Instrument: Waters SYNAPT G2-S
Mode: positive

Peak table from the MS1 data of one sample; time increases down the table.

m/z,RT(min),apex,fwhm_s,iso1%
172.991,6.68,1.5e2,10,-
183.910,6.68,1.4e2,9,-
290.889,6.68,1.4e2,32,-
296.863,6.68,1.3e2,12,-
139.961,6.68,1.2e2,15,-
176.946,6.68,1.2e2,14,-
216.930,6.68,9.7e1,12,-
209.927,6.70,1.9e2,13,-
365.106,6.70,1.7e2,21,-
220.905,6.70,1.5e2,72,-
298.884,6.70,9.7e1,9,-
169.924,6.71,1.6e2,22,-
218.939,6.71,1.4e2,33,-
246.109,6.71,1.2e2,17,-
116.965,6.71,1.1e2,32,-
171.098,6.71,1.1e2,6,-
245.864,6.71,9.8e1,11,-
240.892,6.73,1.3e2,11,-
236.877,6.73,1.2e2,7,-
177.956,6.73,1.0e2,8,-
296.842,6.73,9.6e1,16,-
435.166,6.75,1.1e2,8,-
112.968,6.75,9.7e1,21,-
209.166,6.76,1.7e2,9,-
235.170,6.76,1.2e2,8,-
192.138,6.76,1.0e2,14,-
194.906,6.76,9.2e1,10,-
136.939,6.79,1.6e2,14,-
198.908,6.79,1.4e2,10,-
174.933,6.79,1.4e2,18,-
141.071,6.79,1.3e2,33,-
190.873,6.79,1.2e2,5,-
258.950,6.79,1.2e2,16,-
220.112,6.79,1.2e2,17,-
176.990,6.79,1.1e2,25,-
214.917,6.81,2.1e2,120,-
230.957,6.81,2.0e2,32,-
197.922,6.81,2.0e2,11,-
184.992,6.81,1.7e2,20,-
177.912,6.81,1.5e2,52,-
232.958,6.81,1.2e2,18,-
248.941,6.81,1.1e2,8,-
272.930,6.81,1.1e2,21,-
184.930,6.83,2.1e2,17,-
176.980,6.83,1.6e2,24,-
158.972,6.83,1.6e2,16,-
297.081,6.83,1.6e2,18,-
430.246,6.83,1.2e2,16,-
122.972,6.83,1.2e2,26,-
185.911,6.83,1.2e2,21,-
154.985,6.83,9.9e1,8,-
160.916,6.83,9.7e1,9,-
252.144,6.84,1.4e2,52,-
303.080,6.84,9.3e1,19,-
197.152,6.84,8.9e1,8,-
148.935,6.84,8.8e1,12,-
230.930,6.86,2.0e2,33,-
140.966,6.86,1.9e2,81,-
186.891,6.86,1.5e2,30,-
300.873,6.86,1.5e2,52,-
146.997,6.86,9.5e1,13,-
298.882,6.88,2.1e2,5,-
178.921,6.88,1.5e2,11,-
230.143,6.88,1.3e2,20,-
224.916,6.88,1.2e2,17,-
246.862,6.89,2.6e2,55,-
217.104,6.89,2.3e2,36,-
164.969,6.89,1.5e2,71,-
258.860,6.89,1.0e2,8,-
140.980,6.89,1.0e2,16,-
318.873,6.89,9.2e1,6,-
250.161,6.91,2.2e2,14,-
195.923,6.91,1.8e2,33,-
242.925,6.91,1.3e2,12,-
164.930,6.91,1.1e2,58,-
157.084,6.91,1.1e2,65,-
264.896,6.91,1.0e2,32,-
278.834,6.91,1.0e2,16,-
308.898,6.91,9.6e1,10,-
183.196,6.91,9.0e1,11,-
319.085,6.91,9.0e1,8,-
257.247,6.94,3.1e2,7,-
299.294,6.94,2.5e2,6,-
132.980,6.94,2.0e2,15,-
160.975,6.94,1.8e2,12,-
173.132,6.94,1.7e2,18,-
114.968,6.94,1.6e2,42,-
121.065,6.94,1.4e2,20,-
213.162,6.94,1.4e2,13,-
162.968,6.94,1.3e2,23,-
233.072,6.94,1.3e2,16,-
251.122,6.94,1.2e2,14,-
118.967,6.94,1.1e2,22,-
108.958,6.94,9.0e1,15,-
170.925,6.96,1.8e2,18,-
176.972,6.96,1.7e2,9,-
130.032,6.96,1.3e2,9,-
254.867,6.96,1.3e2,7,-
180.903,6.96,9.0e1,8,-
309.203,6.97,2.0e2,18,-
